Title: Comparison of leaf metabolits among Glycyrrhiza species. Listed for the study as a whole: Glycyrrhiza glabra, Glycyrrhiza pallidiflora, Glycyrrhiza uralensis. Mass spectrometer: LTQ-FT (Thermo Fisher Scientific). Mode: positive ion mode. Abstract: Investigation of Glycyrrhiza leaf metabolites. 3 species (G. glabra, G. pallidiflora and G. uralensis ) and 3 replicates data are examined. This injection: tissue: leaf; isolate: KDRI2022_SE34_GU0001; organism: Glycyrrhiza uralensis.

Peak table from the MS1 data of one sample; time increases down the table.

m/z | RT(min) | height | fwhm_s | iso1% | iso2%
810.417 | 2.27 | 6.9e4 | 13 | 93 | -
810.373 | 2.27 | 2.0e4 | 13 | 87 | -
610.285 | 3.25 | 9.0e4 | 13 | 16 | -
810.401 | 3.25 | 4.5e4 | 13 | 94 | -
810.373 | 3.25 | 3.9e4 | 13 | 96 | -
609.272 | 3.25 | 3.6e4 | 16 | 41 | 6
1101.697 | 3.25 | 3.4e4 | 13 | 67 | 21
304.641 | 5.05 | 1.7e4 | 11 | - | -
309.998 | 5.12 | 2.5e4 | 6 | - | -
235.181 | 5.12 | 2.2e4 | 12 | - | -
376.038 | 5.22 | 5.6e4 | 9 | - | -
666.245 | 5.22 | 2.0e4 | 9 | 35 | -
309.999 | 5.27 | 2.4e4 | 8 | - | -
235.177 | 5.27 | 2.0e4 | 12 | - | -
235.180 | 5.30 | 4.2e4 | 12 | 18 | -
1123.679 | 5.30 | 3.6e4 | 9 | - | -
271.188 | 5.30 | 2.9e4 | 9 | 12 | -
810.400 | 5.30 | 1.7e4 | 11 | 30 | -
610.284 | 5.32 | 6.3e4 | 29 | 15 | -
810.416 | 5.32 | 5.4e4 | 14 | 89 | -
308.001 | 5.32 | 3.2e4 | 27 | - | -
309.998 | 5.32 | 2.6e4 | 15 | - | -
380.032 | 5.32 | 2.4e4 | 6 | 20 | 14
249.206 | 5.32 | 1.7e4 | 12 | - | -
376.038 | 5.35 | 7.8e4 | 14 | 22 | 83
235.181 | 5.35 | 4.5e4 | 18 | 17 | -
376.029 | 5.35 | 1.7e4 | 24 | - | -
235.177 | 5.37 | 2.1e4 | 21 | - | -
446.732 | 5.40 | 1.9e4 | 4 | - | -
235.181 | 5.43 | 3.7e4 | 6 | - | -
310.810 | 5.43 | 3.5e4 | 7 | - | -
287.156 | 5.43 | 2.0e4 | 6 | - | -
287.162 | 5.45 | 7.3e4 | 12 | 15 | -
484.689 | 5.45 | 3.7e4 | 6 | - | -
620.613 | 5.45 | 2.4e4 | 6 | - | -
432.727 | 5.47 | 8.4e4 | 6 | - | -
554.644 | 5.47 | 6.4e4 | 7 | - | -
470.683 | 5.47 | 6.1e4 | 4 | - | -
348.766 | 5.47 | 6.0e4 | 7 | - | -
606.607 | 5.47 | 4.8e4 | 4 | - | -
212.842 | 5.47 | 4.3e4 | 9 | - | -
658.568 | 5.47 | 4.2e4 | 6 | - | -
522.645 | 5.47 | 3.7e4 | 6 | - | -
434.726 | 5.47 | 2.7e4 | 6 | - | -
734.482 | 5.47 | 2.5e4 | 6 | - | -
516.689 | 5.47 | 2.3e4 | 6 | - | -
690.568 | 5.47 | 2.0e4 | 7 | - | -
212.839 | 5.47 | 1.9e4 | 6 | - | -
348.757 | 5.47 | 1.7e4 | 6 | - | -
296.804 | 5.50 | 7.5e4 | 9 | - | -
556.643 | 5.50 | 4.1e4 | 7 | - | -
638.606 | 5.50 | 3.9e4 | 7 | - | -
722.567 | 5.50 | 3.0e4 | 6 | - | -
298.802 | 5.50 | 2.3e4 | 6 | - | -
296.798 | 5.50 | 2.0e4 | 10 | - | -
296.802 | 5.50 | 1.9e4 | 12 | - | -
548.688 | 5.52 | 9.2e4 | 6 | - | -
632.650 | 5.52 | 7.8e4 | 7 | - | -
464.727 | 5.52 | 7.6e4 | 7 | - | -
1139.653 | 5.52 | 5.7e4 | 20 | 65 | 27
550.686 | 5.52 | 3.6e4 | 7 | - | -
382.763 | 5.52 | 3.4e4 | 6 | - | -
287.156 | 5.52 | 2.3e4 | 12 | - | -
466.725 | 5.52 | 2.3e4 | 6 | - | -
716.612 | 5.55 | 5.3e4 | 6 | - | -
718.609 | 5.55 | 3.8e4 | 6 | - | -
634.647 | 5.55 | 3.3e4 | 9 | - | -
800.573 | 5.55 | 2.8e4 | 6 | - | -
376.807 | 5.55 | 2.5e4 | 4 | - | -
208.884 | 5.55 | 2.0e4 | 12 | - | -
746.832 | 5.57 | 3.1e4 | 6 | - | -
410.986 | 5.57 | 3.0e4 | 6 | - | -
578.909 | 5.60 | 5.4e4 | 7 | - | -
662.870 | 5.60 | 4.3e4 | 6 | - | -
494.947 | 5.60 | 3.0e4 | 7 | - | -
442.796 | 5.60 | 2.8e4 | 6 | - | -
420.910 | 5.60 | 2.6e4 | 9 | - | -
837.596 | 5.60 | 2.5e4 | 8 | - | -
504.872 | 5.60 | 2.3e4 | 5 | - | -
778.642 | 5.60 | 2.2e4 | 12 | - | -
670.672 | 5.60 | 2.0e4 | 9 | - | -
273.136 | 5.60 | 1.9e4 | 15 | - | -
626.790 | 5.60 | 1.7e4 | 6 | - | -
878.579 | 5.62 | 7.0e4 | 10 | - | -
964.538 | 5.62 | 5.5e4 | 10 | - | -
880.577 | 5.62 | 4.8e4 | 10 | - | -
962.540 | 5.62 | 4.3e4 | 12 | - | -
1048.499 | 5.62 | 4.0e4 | 9 | - | -
710.621 | 5.62 | 3.7e4 | 12 | - | -
627.691 | 5.62 | 3.6e4 | 9 | - | -
526.758 | 5.62 | 3.4e4 | 12 | - | -
584.712 | 5.62 | 3.2e4 | 8 | - | -
626.667 | 5.62 | 3.0e4 | 12 | - | -
710.642 | 5.62 | 3.0e4 | 9 | - | -
1132.460 | 5.62 | 2.7e4 | 9 | - | -
610.719 | 5.62 | 2.7e4 | 13 | - | -
585.711 | 5.62 | 2.6e4 | 9 | - | -
966.537 | 5.62 | 2.5e4 | 5 | - | -
753.635 | 5.62 | 2.4e4 | 6 | 66 | -
1130.462 | 5.62 | 2.1e4 | 8 | - | -
542.723 | 5.62 | 2.1e4 | 5 | - | -
585.941 | 5.62 | 2.1e4 | 9 | - | -
796.572 | 5.62 | 2.0e4 | 9 | - | -
462.767 | 5.62 | 1.8e4 | 10 | - | -
710.751 | 5.62 | 1.8e4 | 8 | - | -
292.843 | 5.62 | 1.8e4 | 10 | - | -
628.664 | 5.62 | 1.7e4 | 10 | - | -
206.883 | 5.65 | 4.9e4 | 11 | - | -
1046.501 | 5.65 | 3.8e4 | 9 | - | -
668.674 | 5.65 | 2.9e4 | 9 | - | -
752.635 | 5.65 | 2.6e4 | 9 | - | -
794.602 | 5.65 | 2.6e4 | 10 | - | -
458.765 | 5.65 | 2.6e4 | 10 | - | -
714.651 | 5.65 | 2.4e4 | 9 | - | -
796.600 | 5.65 | 2.1e4 | 9 | - | -
798.612 | 5.65 | 2.1e4 | 10 | - | -
544.710 | 5.65 | 2.0e4 | 12 | - | -
882.575 | 5.65 | 1.9e4 | 10 | - | -
594.703 | 5.68 | 6.3e4 | 6 | - | -
884.545 | 5.68 | 6.0e4 | 6 | - | -
542.712 | 5.68 | 3.7e4 | 12 | - | -
1054.464 | 5.68 | 2.9e4 | 8 | - | -
630.690 | 5.68 | 2.9e4 | 10 | - | -
712.640 | 5.68 | 2.6e4 | 10 | - | -
630.676 | 5.68 | 2.5e4 | 6 | - | -
878.526 | 5.68 | 2.3e4 | 10 | - | -
794.574 | 5.68 | 2.3e4 | 10 | - | -
713.637 | 5.68 | 2.2e4 | 6 | - | -
1136.424 | 5.68 | 2.0e4 | 12 | - | -
714.640 | 5.68 | 1.8e4 | 13 | - | -
290.841 | 5.70 | 7.8e4 | 13 | - | -
206.884 | 5.70 | 5.4e4 | 13 | - | -
374.799 | 5.70 | 5.2e4 | 12 | - | -
290.845 | 5.70 | 4.7e4 | 12 | - | -
380.775 | 5.70 | 4.4e4 | 6 | - | -
290.850 | 5.70 | 4.2e4 | 13 | - | -
458.756 | 5.70 | 3.9e4 | 12 | - | -
546.728 | 5.70 | 3.8e4 | 10 | - | -
1052.466 | 5.70 | 3.1e4 | 9 | - | -
292.840 | 5.70 | 2.9e4 | 13 | - | -
694.681 | 5.70 | 2.6e4 | 10 | - | -
629.676 | 5.70 | 2.2e4 | 6 | - | -
878.560 | 5.70 | 2.2e4 | 8 | - | -
712.619 | 5.70 | 2.1e4 | 10 | - | -
460.754 | 5.70 | 1.9e4 | 12 | - | -
378.805 | 5.70 | 1.8e4 | 9 | - | -
528.756 | 5.70 | 1.8e4 | 13 | - | -
208.884 | 5.72 | 3.2e4 | 9 | - | -
376.038 | 5.84 | 4.8e4 | 12 | 18 | 8
235.177 | 5.84 | 1.7e4 | 13 | - | -
235.181 | 5.87 | 4.1e4 | 8 | - | -
598.139 | 5.90 | 1.7e4 | 13 | 24 | -
557.112 | 5.94 | 3.4e4 | 13 | - | -
560.183 | 5.94 | 2.8e4 | 11 | 23 | -
543.133 | 5.98 | 3.2e4 | 9 | 15 | -
622.220 | 6.02 | 1.8e4 | 9 | - | -
652.230 | 6.05 | 5.0e4 | 11 | 27 | -
666.209 | 6.05 | 2.9e4 | 9 | - | -
476.198 | 6.05 | 2.1e4 | 9 | - | -
504.156 | 6.05 | 1.8e4 | 9 | - | -
564.192 | 6.08 | 3.7e4 | 9 | - | -
381.080 | 6.08 | 3.7e4 | 9 | - | -
379.120 | 6.08 | 3.0e4 | 9 | - | -
490.161 | 6.08 | 2.2e4 | 9 | - | -
455.102 | 6.08 | 1.9e4 | 9 | - | -
439.129 | 6.08 | 1.7e4 | 11 | - | -
417.161 | 6.12 | 4.7e4 | 9 | - | -
434.187 | 6.12 | 4.3e4 | 11 | - | -
504.175 | 6.12 | 4.0e4 | 9 | - | -
504.186 | 6.12 | 3.0e4 | 11 | - | -
389.165 | 6.16 | 8.4e4 | 12 | - | -
379.121 | 6.16 | 6.0e4 | 13 | - | -
395.095 | 6.16 | 5.8e4 | 15 | - | -
721.238 | 6.16 | 3.5e4 | 17 | - | -
357.139 | 6.16 | 3.3e4 | 9 | - | -
713.271 | 6.16 | 2.0e4 | 7 | - | -
699.256 | 6.16 | 1.9e4 | 11 | - | -
735.254 | 6.16 | 1.7e4 | 9 | - | -
374.166 | 6.20 | 8.8e4 | 13 | - | -
1189.436 | 6.20 | 3.6e4 | 12 | 49 | -
374.156 | 6.20 | 2.0e4 | 15 | - | -
258.095 | 6.20 | 1.9e4 | 11 | - | -
204.086 | 6.24 | 1.8e4 | 8 | - | -
376.038 | 6.28 | 8.8e4 | 15 | 22 | -
543.133 | 6.28 | 8.7e4 | 8 | - | -
365.105 | 6.28 | 7.0e4 | 17 | 37 | -
652.230 | 6.28 | 5.0e4 | 8 | - | -
1031.328 | 6.28 | 4.2e4 | 6 | - | -
522.186 | 6.28 | 3.0e4 | 15 | - | -
522.194 | 6.28 | 2.8e4 | 17 | - | -
811.419 | 6.28 | 2.4e4 | 21 | - | -
864.320 | 6.31 | 6.0e4 | 9 | - | -
869.276 | 6.31 | 3.9e4 | 8 | - | -
361.153 | 6.34 | 8.6e4 | 19 | 21 | -
1049.339 | 6.34 | 8.3e4 | 16 | 37 | -
707.189 | 6.34 | 6.3e4 | 20 | - | -
723.196 | 6.34 | 6.0e4 | 14 | 26 | -
707.210 | 6.34 | 4.6e4 | 20 | - | -
533.155 | 6.34 | 3.5e4 | 20 | 35 | -
381.070 | 6.34 | 3.0e4 | 20 | - | -
704.214 | 6.34 | 3.0e4 | 11 | 75 | -
519.161 | 6.34 | 2.3e4 | 8 | - | -
351.133 | 6.34 | 2.0e4 | 16 | - | -
360.154 | 6.37 | 6.2e4 | 18 | - | -
365.110 | 6.37 | 3.4e4 | 21 | - | -
523.187 | 6.37 | 2.9e4 | 11 | - | -
1044.313 | 6.37 | 2.8e4 | 14 | - | -
1065.313 | 6.37 | 2.8e4 | 13 | 40 | -
1026.373 | 6.37 | 2.8e4 | 15 | - | -
1391.453 | 6.37 | 2.4e4 | 14 | - | -
875.775 | 6.37 | 2.4e4 | 6 | - | -
342.139 | 6.37 | 2.3e4 | 12 | - | -
593.193 | 6.37 | 1.8e4 | 10 | - | -
685.241 | 6.41 | 9.4e4 | 11 | 21 | -
360.147 | 6.41 | 8.2e4 | 18 | 15 | 22
325.106 | 6.41 | 7.0e4 | 10 | - | -
343.124 | 6.41 | 5.4e4 | 11 | - | -
684.256 | 6.41 | 4.7e4 | 7 | - | -
476.198 | 6.41 | 4.6e4 | 11 | - | -
649.219 | 6.41 | 4.4e4 | 5 | 27 | -
325.110 | 6.41 | 4.2e4 | 10 | - | -
487.166 | 6.41 | 4.1e4 | 7 | - | -
1027.357 | 6.41 | 4.0e4 | 10 | 50 | -
505.176 | 6.41 | 3.8e4 | 11 | - | -
308.001 | 6.41 | 3.5e4 | 20 | - | -
689.212 | 6.41 | 3.0e4 | 10 | - | -
667.229 | 6.41 | 2.7e4 | 9 | - | -
685.209 | 6.41 | 1.8e4 | 11 | - | -
351.135 | 6.41 | 1.7e4 | 11 | - | -
685.229 | 6.41 | 1.7e4 | 11 | - | -
847.293 | 6.41 | 1.7e4 | 11 | - | -
702.254 | 6.43 | 6.7e4 | 16 | - | -
365.096 | 6.43 | 5.8e4 | 23 | 15 | -
1386.498 | 6.43 | 4.2e4 | 13 | 67 | 27
309.998 | 6.43 | 2.8e4 | 25 | - | -
458.184 | 6.43 | 2.5e4 | 9 | - | -
381.076 | 6.43 | 2.0e4 | 21 | - | -
702.235 | 6.46 | 7.1e4 | 18 | 18 | -
1044.355 | 6.46 | 2.9e4 | 13 | - | -
709.227 | 6.46 | 2.6e4 | 19 | - | -
351.125 | 6.46 | 1.8e4 | 16 | - | -
246.061 | 6.49 | 4.9e4 | 10 | - | -
458.173 | 6.49 | 2.3e4 | 8 | - | -
549.177 | 6.49 | 2.3e4 | 10 | - | -
246.057 | 6.49 | 1.9e4 | 12 | - | -
264.069 | 6.52 | 6.1e4 | 13 | 29 | -
948.305 | 6.52 | 3.2e4 | 9 | - | -
286.053 | 6.52 | 2.9e4 | 5 | - | -
1307.446 | 6.52 | 2.5e4 | 6 | - | -
378.025 | 6.52 | 2.1e4 | 46 | - | -
606.188 | 6.55 | 9.1e4 | 12 | 24 | -
264.067 | 6.55 | 8.8e4 | 13 | 14 | -
965.332 | 6.55 | 6.2e4 | 8 | 40 | -
644.144 | 6.55 | 5.8e4 | 10 | - | -
547.235 | 6.55 | 4.1e4 | 6 | - | -
315.129 | 6.55 | 4.0e4 | 9 | - | -
379.135 | 6.55 | 3.9e4 | 6 | - | -
308.001 | 6.55 | 3.7e4 | 14 | 14 | -
664.687 | 6.55 | 3.6e4 | 8 | 50 | -
1027.383 | 6.55 | 2.4e4 | 7 | - | -
1312.400 | 6.55 | 2.3e4 | 10 | - | -
377.042 | 6.55 | 2.2e4 | 31 | - | -
623.205 | 6.55 | 2.0e4 | 10 | - | -
835.747 | 6.55 | 2.0e4 | 10 | - | -
986.262 | 6.55 | 1.9e4 | 8 | - | -
493.629 | 6.55 | 1.9e4 | 12 | - | -
965.309 | 6.55 | 1.9e4 | 8 | - | -
249.206 | 6.55 | 1.8e4 | 21 | - | -
527.136 | 6.57 | 5.7e4 | 10 | - | -
891.235 | 6.57 | 5.4e4 | 8 | 31 | -
970.287 | 6.57 | 5.3e4 | 10 | 48 | -
286.054 | 6.57 | 4.7e4 | 8 | - | -
337.111 | 6.57 | 3.5e4 | 7 | - | -
628.144 | 6.57 | 3.2e4 | 12 | - | -
332.155 | 6.57 | 2.7e4 | 5 | - | -
1228.396 | 6.57 | 2.6e4 | 7 | - | -
623.188 | 6.57 | 2.5e4 | 10 | - | -
625.161 | 6.57 | 2.5e4 | 10 | - | -
679.227 | 6.57 | 2.4e4 | 8 | - | -
886.279 | 6.57 | 2.3e4 | 8 | - | -
544.162 | 6.57 | 2.1e4 | 10 | - | -
302.027 | 6.57 | 2.1e4 | 8 | - | -
565.092 | 6.57 | 2.1e4 | 7 | - | -
549.118 | 6.60 | 7.7e4 | 10 | 32 | -
242.087 | 6.60 | 2.4e4 | 7 | - | -
445.193 | 6.63 | 3.1e4 | 5 | - | -
598.159 | 6.63 | 2.9e4 | 10 | - | -
275.097 | 6.66 | 4.6e4 | 7 | - | -
677.212 | 6.66 | 4.1e4 | 13 | - | -
502.153 | 6.66 | 3.9e4 | 7 | - | -
330.140 | 6.66 | 3.7e4 | 13 | - | -
672.256 | 6.66 | 2.7e4 | 13 | 34 | -
275.101 | 6.66 | 2.5e4 | 7 | - | -
510.107 | 6.69 | 3.3e4 | 14 | - | -
468.086 | 6.69 | 2.8e4 | 6 | - | -
263.016 | 6.69 | 2.7e4 | 11 | - | -
746.293 | 6.69 | 1.8e4 | 13 | 40 | -
415.092 | 6.72 | 2.2e4 | 11 | - | -
487.593 | 6.72 | 1.7e4 | 9 | - | -
746.329 | 6.75 | 7.0e4 | 15 | 43 | -
471.081 | 6.75 | 4.8e4 | 12 | 18 | -
527.119 | 6.75 | 3.6e4 | 9 | 37 | -
589.159 | 6.75 | 3.2e4 | 13 | - | -
746.315 | 6.75 | 2.1e4 | 13 | - | -
487.070 | 6.75 | 2.1e4 | 12 | - | -
235.548 | 6.75 | 1.9e4 | 12 | - | -
468.087 | 6.78 | 8.7e4 | 8 | 39 | -
356.061 | 6.78 | 8.0e4 | 8 | - | -
263.017 | 6.78 | 5.2e4 | 16 | - | -
288.069 | 6.78 | 4.8e4 | 20 | - | -
247.038 | 6.78 | 4.0e4 | 9 | - | -
471.090 | 6.78 | 3.9e4 | 14 | - | -
242.083 | 6.78 | 3.1e4 | 20 | - | -
580.154 | 6.78 | 2.2e4 | 8 | - | -
404.140 | 6.78 | 1.9e4 | 16 | - | -
580.114 | 6.78 | 1.9e4 | 10 | - | -
441.111 | 6.81 | 4.3e4 | 10 | - | -
380.032 | 6.81 | 3.9e4 | 19 | - | -
242.085 | 6.81 | 2.5e4 | 16 | - | -
247.043 | 6.84 | 8.8e4 | 16 | 15 | -
473.082 | 6.84 | 3.4e4 | 8 | - | -
247.040 | 6.84 | 3.3e4 | 23 | - | -
443.137 | 6.88 | 9.7e4 | 6 | - | -
233.063 | 6.88 | 9.0e4 | 10 | - | -
622.219 | 6.88 | 5.8e4 | 8 | - | -
459.102 | 6.88 | 5.3e4 | 8 | - | -
454.108 | 6.88 | 5.3e4 | 8 | - | -
233.059 | 6.88 | 4.2e4 | 8 | - | -
308.001 | 6.88 | 4.0e4 | 16 | - | -
309.998 | 6.88 | 3.7e4 | 29 | - | -
457.103 | 6.88 | 3.2e4 | 8 | - | -
233.062 | 6.88 | 2.8e4 | 8 | - | -
740.247 | 6.88 | 2.7e4 | 10 | - | -
441.122 | 6.88 | 2.5e4 | 12 | - | -
342.081 | 6.88 | 2.3e4 | 8 | - | -
745.202 | 6.88 | 2.0e4 | 6 | - | -
249.206 | 6.92 | 1.9e4 | 25 | - | -
330.140 | 6.95 | 2.8e4 | 8 | - | -
503.208 | 6.95 | 2.3e4 | 10 | - | -
662.185 | 7.01 | 8.8e4 | 8 | - | -
607.208 | 7.01 | 8.6e4 | 6 | - | -
629.190 | 7.01 | 7.8e4 | 7 | - | -
662.204 | 7.01 | 6.5e4 | 6 | - | -
645.188 | 7.01 | 5.4e4 | 8 | - | -
683.143 | 7.01 | 4.4e4 | 6 | - | -
235.181 | 7.01 | 4.3e4 | 9 | 25 | -
667.140 | 7.01 | 4.0e4 | 8 | 30 | -
331.108 | 7.01 | 2.2e4 | 8 | - | -
331.099 | 7.01 | 1.9e4 | 6 | - | -
321.116 | 7.04 | 6.4e4 | 15 | - | -
627.177 | 7.04 | 5.4e4 | 8 | - | -
340.116 | 7.04 | 4.2e4 | 7 | - | -
662.229 | 7.04 | 2.6e4 | 8 | - | -
683.162 | 7.04 | 2.6e4 | 16 | - | -
665.121 | 7.04 | 2.3e4 | 7 | - | -
340.121 | 7.04 | 2.3e4 | 11 | - | -
984.306 | 7.04 | 2.2e4 | 15 | - | -
349.111 | 7.07 | 6.6e4 | 8 | - | -
782.257 | 7.07 | 5.8e4 | 8 | - | -
314.145 | 7.07 | 4.0e4 | 8 | - | -
344.147 | 7.07 | 2.7e4 | 6 | - | -
345.159 | 7.07 | 2.3e4 | 6 | - | -
1101.697 | 7.07 | 2.3e4 | 46 | - | -
259.079 | 7.07 | 2.2e4 | 6 | - | -
344.153 | 7.07 | 2.0e4 | 15 | - | -
379.039 | 7.07 | 1.9e4 | 58 | 26 | -
787.213 | 7.10 | 2.6e4 | 10 | - | -
261.095 | 7.14 | 5.3e4 | 10 | - | -
641.191 | 7.17 | 5.0e4 | 15 | - | -
321.099 | 7.20 | 4.1e4 | 11 | - | -
235.180 | 7.26 | 7.7e4 | 20 | 19 | -
235.177 | 7.26 | 3.6e4 | 39 | - | -
377.042 | 7.26 | 3.4e4 | 26 | - | -
379.038 | 7.26 | 2.6e4 | 7 | - | -
378.026 | 7.31 | 3.3e4 | 127 | - | -
379.038 | 7.34 | 2.5e4 | 7 | 9 | 39
380.032 | 7.37 | 5.3e4 | 45 | 18 | -
271.188 | 7.37 | 1.9e4 | 22 | - | -
235.181 | 7.40 | 8.4e4 | 55 | 17 | -
376.029 | 7.40 | 4.2e4 | 182 | - | -
235.177 | 7.40 | 4.1e4 | 65 | - | -
379.039 | 7.48 | 2.2e4 | 8 | - | -
205.080 | 7.57 | 3.4e4 | 15 | - | -
205.082 | 7.62 | 6.8e4 | 17 | 7 | -
205.079 | 7.62 | 3.4e4 | 10 | - | -
205.082 | 7.71 | 4.1e4 | 6 | 12 | -
205.082 | 7.76 | 5.2e4 | 14 | - | -
377.042 | 7.78 | 2.6e4 | 14 | - | -
309.998 | 7.81 | 4.1e4 | 35 | - | -
469.354 | 7.81 | 1.7e4 | 12 | - | -
380.032 | 7.88 | 4.2e4 | 24 | 24 | -
308.001 | 7.90 | 4.7e4 | 132 | - | -
377.042 | 7.93 | 2.7e4 | 13 | - | -
205.082 | 7.93 | 2.2e4 | 32 | - | -
379.039 | 7.93 | 1.9e4 | 10 | - | -
469.354 | 8.01 | 1.8e4 | 39 | - | -
379.039 | 8.16 | 1.9e4 | 26 | - | -
271.188 | 8.32 | 1.8e4 | 26 | - | -
309.999 | 8.56 | 2.7e4 | 7 | - | -
235.181 | 8.66 | 6.5e4 | 26 | - | -
